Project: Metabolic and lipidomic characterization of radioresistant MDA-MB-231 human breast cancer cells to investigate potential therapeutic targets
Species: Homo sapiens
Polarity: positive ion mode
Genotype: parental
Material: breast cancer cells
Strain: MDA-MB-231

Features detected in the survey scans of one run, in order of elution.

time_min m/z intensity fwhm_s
1.41 612.8 1.8e4 8
1.41 1044.0 1.8e4 12
1.41 1069.6 1.7e4 3
1.41 1059.7 1.6e4 4
1.41 747.0 2.3e4 3
1.41 585.3 2.2e4 5
1.41 692.4 1.7e4 4
1.41 749.5 1.7e4 4
1.41 805.9 1.6e4 4
1.42 640.0 1.9e4 3
1.42 759.6 3.3e4 4
1.42 593.0 2.3e4 7
1.42 522.9 1.8e4 6
1.42 792.7 1.8e4 1
1.42 776.7 1.7e4 3
1.42 789.4 3.3e4 1
1.42 578.5 3.1e4 2
1.42 508.6 3.0e4 11
1.42 687.4 2.0e4 5
1.42 985.2 2.7e4 4
1.42 684.2 2.2e4 5
1.42 566.9 1.7e4 1
1.42 794.5 2.7e4 7
1.42 833.8 2.5e4 13
1.42 1038.9 2.3e4 4
1.42 806.4 2.2e4 9
1.42 626.6 2.1e4 5
1.42 707.5 1.7e4 7
1.42 607.0 1.6e4 9
1.43 812.5 2.5e4 3
1.43 1169.7 1.8e4 3
1.43 1039.5 1.6e4 1
1.43 1087.1 1.6e4 1
1.43 676.1 1.6e4 3
1.43 532.5 2.5e4 1
1.43 824.6 1.9e4 1
1.43 1043.5 1.8e4 3
1.43 944.4 1.7e4 2
1.43 592.2 1.7e4 2
1.43 804.7 3.5e4 1
1.43 758.2 3.2e4 2
1.43 706.5 3.0e4 9
1.43 595.3 2.9e4 2
1.43 596.0 2.5e4 14
1.43 1036.7 2.5e4 4
1.43 747.4 2.2e4 3
1.43 615.1 1.9e4 7
1.43 606.9 1.7e4 2
1.43 1007.3 1.6e4 7
1.43 597.0 1.6e4 3
1.43 592.6 2.7e4 5
1.43 796.4 2.3e4 4
1.43 763.6 2.1e4 5
1.43 580.1 2.0e4 2
1.43 535.1 1.9e4 10
1.43 1033.3 1.7e4 2
1.43 683.9 1.7e4 5
1.43 1014.4 3.2e4 7
1.43 1168.3 2.1e4 8
1.43 590.9 1.9e4 7
1.43 721.5 1.8e4 2
1.43 504.5 1.8e4 4
1.43 1044.8 1.7e4 0
1.44 1014.2 3.0e4 7
1.44 747.5 2.3e4 13
1.44 1056.0 1.9e4 4
1.44 944.0 1.9e4 3
1.44 598.1 1.9e4 7
1.44 598.5 1.8e4 7
1.44 791.6 1.8e4 4
1.44 776.6 1.7e4 2
1.44 1026.8 1.6e4 2
1.44 957.9 1.6e4 2
1.44 808.5 3.0e4 7
1.44 718.9 1.7e4 2
1.44 613.4 1.6e4 5
1.44 836.0 1.6e4 5
1.44 585.1 2.5e4 3
1.44 810.2 2.5e4 1
1.44 822.9 2.4e4 3
1.44 612.0 2.3e4 11
1.44 1169.3 2.3e4 7
1.44 792.4 2.2e4 10
1.44 1034.3 2.2e4 9
1.44 799.2 2.0e4 2
1.44 617.4 1.9e4 4
1.44 671.2 1.8e4 6
1.44 1102.0 1.7e4 1
1.44 806.8 1.7e4 3
1.44 895.5 2.9e4 5
1.44 735.5 2.7e4 4
1.44 809.0 2.4e4 8
1.44 762.9 2.2e4 3
1.44 814.2 2.1e4 5
1.44 1038.9 2.0e4 16
1.44 825.2 1.9e4 7
1.44 676.9 1.6e4 5
1.44 817.3 3.3e4 12
1.44 578.3 2.6e4 8
1.44 577.9 2.2e4 3
1.45 780.5 3.0e4 2
1.45 799.8 2.1e4 5
1.45 537.2 2.1e4 11
1.45 896.9 1.9e4 8
1.45 824.1 1.7e4 7
1.45 685.0 1.6e4 4
1.45 1038.4 1.6e4 3
1.45 685.3 1.9e4 2
1.45 480.6 1.8e4 11
1.45 693.2 1.8e4 1
1.45 897.0 1.8e4 3
1.45 735.7 1.6e4 2
1.45 733.8 2.9e4 1
1.45 774.7 2.5e4 7
1.45 1037.3 2.5e4 8
1.45 794.5 2.4e4 8
1.45 575.9 2.0e4 4
1.45 834.0 2.0e4 3
1.45 600.3 1.6e4 4
1.46 782.6 3.5e4 4
1.46 895.2 2.8e4 7
1.46 805.2 2.7e4 4
1.46 595.8 2.1e4 2
1.46 641.0 1.9e4 4
1.46 733.5 3.5e4 5
1.46 816.9 3.2e4 18
1.46 816.1 2.2e4 10
1.46 832.7 2.0e4 19
1.46 1033.5 1.8e4 5
1.46 777.5 1.7e4 2
1.46 592.2 1.7e4 6
1.46 944.2 1.7e4 4
1.46 835.6 1.6e4 2
1.46 1010.1 3.5e4 2
1.46 532.1 3.2e4 6
1.46 718.6 2.8e4 4
1.46 1069.3 2.0e4 9
1.46 835.3 1.9e4 5
1.46 686.0 1.9e4 6
1.46 835.0 1.9e4 8
1.46 1033.5 1.8e4 8
1.46 687.7 1.7e4 7
1.46 818.0 3.1e4 3
1.46 832.6 2.4e4 7
1.46 612.0 2.2e4 3
1.46 1168.3 2.0e4 5
1.46 823.0 2.0e4 3
1.46 1015.4 1.8e4 8
1.46 1156.3 1.7e4 1
1.46 591.7 1.7e4 6
1.46 766.4 1.6e4 6
1.46 721.6 2.3e4 3
1.46 833.0 2.2e4 7
1.46 812.5 2.0e4 8
1.46 721.2 1.9e4 2
1.46 776.8 1.9e4 5
1.46 1008.5 1.8e4 3
1.46 580.4 1.7e4 2
1.46 984.7 1.6e4 8
1.47 577.0 2.6e4 15
1.47 820.7 2.6e4 1
1.47 798.4 2.3e4 4
1.47 797.6 2.2e4 7
1.47 834.6 2.1e4 6
1.47 777.0 1.8e4 3
1.47 985.8 1.7e4 3
1.47 676.1 1.7e4 2
1.47 1038.1 1.7e4 3
1.47 822.3 1.7e4 2
1.47 561.2 1.6e4 3
1.47 783.5 2.5e4 8
1.47 772.7 2.5e4 4
1.47 577.7 2.4e4 9
1.47 835.1 2.4e4 3
1.47 1034.5 2.2e4 11
1.47 794.4 2.0e4 1
1.47 807.4 1.8e4 4
1.47 669.8 1.6e4 1
1.47 784.5 3.2e4 2
1.47 895.8 3.0e4 16
1.47 508.6 2.7e4 3
1.47 780.6 2.3e4 1
1.47 986.4 2.1e4 7
1.47 754.5 2.0e4 1
1.47 607.3 1.9e4 8
1.47 824.7 1.8e4 2
1.47 680.3 1.7e4 3
1.47 769.3 1.6e4 1
1.47 1014.3 3.3e4 5
1.47 796.6 2.8e4 12
1.47 797.4 2.4e4 8
1.47 776.3 2.2e4 6
1.47 707.5 2.0e4 4
1.47 744.5 1.9e4 7
1.47 616.9 1.7e4 3
1.48 578.3 3.0e4 7
1.48 585.2 2.4e4 6
1.48 816.0 2.2e4 1
1.48 595.4 2.2e4 1
1.48 807.4 1.8e4 1
